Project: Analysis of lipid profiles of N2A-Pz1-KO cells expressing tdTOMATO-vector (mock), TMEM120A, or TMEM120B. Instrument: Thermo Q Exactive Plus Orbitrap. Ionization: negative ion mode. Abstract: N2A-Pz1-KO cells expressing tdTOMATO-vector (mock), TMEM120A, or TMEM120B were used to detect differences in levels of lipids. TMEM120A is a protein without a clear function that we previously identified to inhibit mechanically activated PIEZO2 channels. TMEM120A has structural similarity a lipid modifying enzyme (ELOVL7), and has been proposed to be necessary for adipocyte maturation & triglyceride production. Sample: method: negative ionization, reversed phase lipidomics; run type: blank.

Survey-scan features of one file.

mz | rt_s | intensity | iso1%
218.006 | 694 | 2.9e4 | -
209.990 | 694 | 2.6e4 | -
569.229 | 695 | 6.4e4 | -
252.998 | 695 | 5.1e4 | -
416.022 | 695 | 4.7e4 | -
341.214 | 695 | 2.9e4 | -
431.261 | 695 | 1.9e4 | -
430.054 | 695 | 4.6e4 | -
215.092 | 695 | 3.1e4 | -
238.913 | 695 | 2.7e4 | -
307.041 | 695 | 2.7e4 | -
235.979 | 695 | 2.4e4 | -
530.933 | 695 | 2.3e4 | -
369.029 | 695 | 2.3e4 | -
389.269 | 695 | 2.3e4 | -
293.175 | 695 | 2.2e4 | -
383.353 | 695 | 1.9e4 | -
230.869 | 695 | 1.8e4 | -
313.164 | 695 | 1.8e4 | -
387.273 | 696 | 6.1e4 | -
466.012 | 696 | 4.2e4 | -
747.252 | 696 | 3.7e4 | -
221.046 | 696 | 2.4e4 | -
644.960 | 696 | 2.2e4 | -
286.000 | 696 | 2.2e4 | -
234.026 | 696 | 5.9e4 | -
207.994 | 696 | 4.2e4 | -
264.034 | 696 | 3.2e4 | -
401.130 | 696 | 2.6e4 | -
297.005 | 696 | 2.2e4 | -
204.090 | 696 | 2.2e4 | -
200.945 | 696 | 2.0e4 | -
261.024 | 697 | 3.2e4 | -
205.942 | 697 | 2.8e4 | -
237.041 | 697 | 2.0e4 | -
243.179 | 697 | 1.8e4 | -
344.285 | 697 | 1.8e4 | -
200.859 | 697 | 4.0e4 | -
316.907 | 697 | 2.0e4 | -
305.049 | 698 | 3.4e4 | -
315.188 | 698 | 2.0e4 | -
304.052 | 698 | 1.8e4 | -
383.013 | 698 | 1.8e4 | -
343.266 | 698 | 6.2e4 | 25
299.006 | 698 | 6.0e4 | -
235.022 | 698 | 4.4e4 | -
230.939 | 698 | 3.3e4 | -
381.009 | 698 | 3.1e4 | -
228.057 | 698 | 2.6e4 | -
327.181 | 698 | 2.4e4 | -
415.285 | 698 | 2.0e4 | -
527.257 | 699 | 2.0e4 | -
448.996 | 699 | 1.9e4 | -
263.037 | 699 | 1.7e4 | -
445.254 | 700 | 5.1e4 | -
281.068 | 700 | 2.5e4 | -
444.972 | 700 | 2.4e4 | -
438.948 | 700 | 1.8e4 | -
283.255 | 700 | 4.1e4 | -
374.014 | 700 | 1.9e4 | -
317.225 | 701 | 2.3e4 | -
276.992 | 701 | 2.0e4 | -
241.979 | 701 | 1.7e4 | -
404.987 | 702 | 2.0e4 | -
307.027 | 702 | 2.0e4 | -
444.963 | 702 | 1.9e4 | -
240.059 | 702 | 7.7e4 | -
470.032 | 702 | 3.7e4 | -
820.188 | 702 | 3.4e4 | -
336.964 | 702 | 2.0e4 | -
236.042 | 703 | 1.8e4 | -
619.020 | 703 | 2.1e4 | -
251.038 | 703 | 1.8e4 | -
225.062 | 704 | 2.7e4 | -
494.969 | 704 | 1.8e4 | -
456.017 | 704 | 1.8e4 | -
403.264 | 704 | 7.4e4 | -
241.057 | 704 | 5.9e4 | -
435.026 | 704 | 4.7e4 | -
404.987 | 704 | 2.4e4 | -
315.075 | 704 | 2.3e4 | -
623.917 | 704 | 2.1e4 | -
821.189 | 704 | 2.0e4 | -
473.306 | 704 | 1.9e4 | -
224.028 | 704 | 1.9e4 | -
633.035 | 705 | 3.1e4 | -
240.063 | 705 | 3.4e4 | -
264.034 | 705 | 3.0e4 | -
793.170 | 705 | 2.3e4 | -
537.016 | 706 | 4.3e4 | -
314.078 | 706 | 3.0e4 | -
299.202 | 706 | 1.9e4 | -
839.126 | 706 | 2.0e4 | -
355.285 | 707 | 4.3e4 | 32
271.020 | 707 | 3.3e4 | -
428.057 | 707 | 2.8e4 | -
271.255 | 708 | 2.2e4 | -
418.967 | 708 | 2.0e4 | -
455.013 | 709 | 8.0e4 | -
515.257 | 709 | 2.5e4 | -
